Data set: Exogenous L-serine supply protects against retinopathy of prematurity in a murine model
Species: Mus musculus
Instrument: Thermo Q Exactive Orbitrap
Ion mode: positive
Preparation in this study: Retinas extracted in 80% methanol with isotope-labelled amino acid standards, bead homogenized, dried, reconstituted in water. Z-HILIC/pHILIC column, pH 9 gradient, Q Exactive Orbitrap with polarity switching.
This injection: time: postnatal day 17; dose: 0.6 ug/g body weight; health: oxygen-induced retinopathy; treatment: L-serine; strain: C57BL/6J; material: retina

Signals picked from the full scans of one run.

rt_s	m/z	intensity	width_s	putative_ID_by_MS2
277	124.0521	1.2e6	16
277	119.0603	9.2e5	17
279	96.0446	4.7e5	20
280	151.0959	6.6e5	19
281	123.0798	1.7e6	9
282	123.0301	1.8e6	6
290	127.0499	2.6e5	21
300	144.9816	4.1e6	54
300	146.9798	1.9e6	54
300	153.0653	1.2e6	17
300	233.9138	4.4e5	47
301	235.9120	3.9e5	48
309	260.1845	7.6e5	32
313	98.0715	4.4e5	7
317	302.9161	6.6e5	18
317	304.9142	2.8e5	16
324	116.0706	2.7e5	13
329	223.9488	1.8e6	29
329	113.0346	6.4e5	16
329	165.0208	5.7e5	136
331	271.9519	7.0e5	22
337	90.0375	1.0e6	18
344	193.0435	4.3e5	20
344	130.0860	3.1e5	16
348	191.0477	1.0e7	22	C6H11N2O3S+
352	171.1485	5.0e5	20
353	192.9847	6.9e5	21
354	239.9800	4.4e5	23
357	88.0219	7.6e6	23
357	136.0224	5.8e5	12
357	92.0372	3.9e5	661
357	100.0217	2.9e5	23
358	138.0336	2.7e6	22
358	91.0256	1.2e6	22
361	268.1810	2.7e5	8
362	134.0266	1.4e7	22
365	268.1027	4.2e7	19
365	136.0613	8.1e6	19
365	256.2623	3.0e5	271
366	269.1002	5.7e5	19
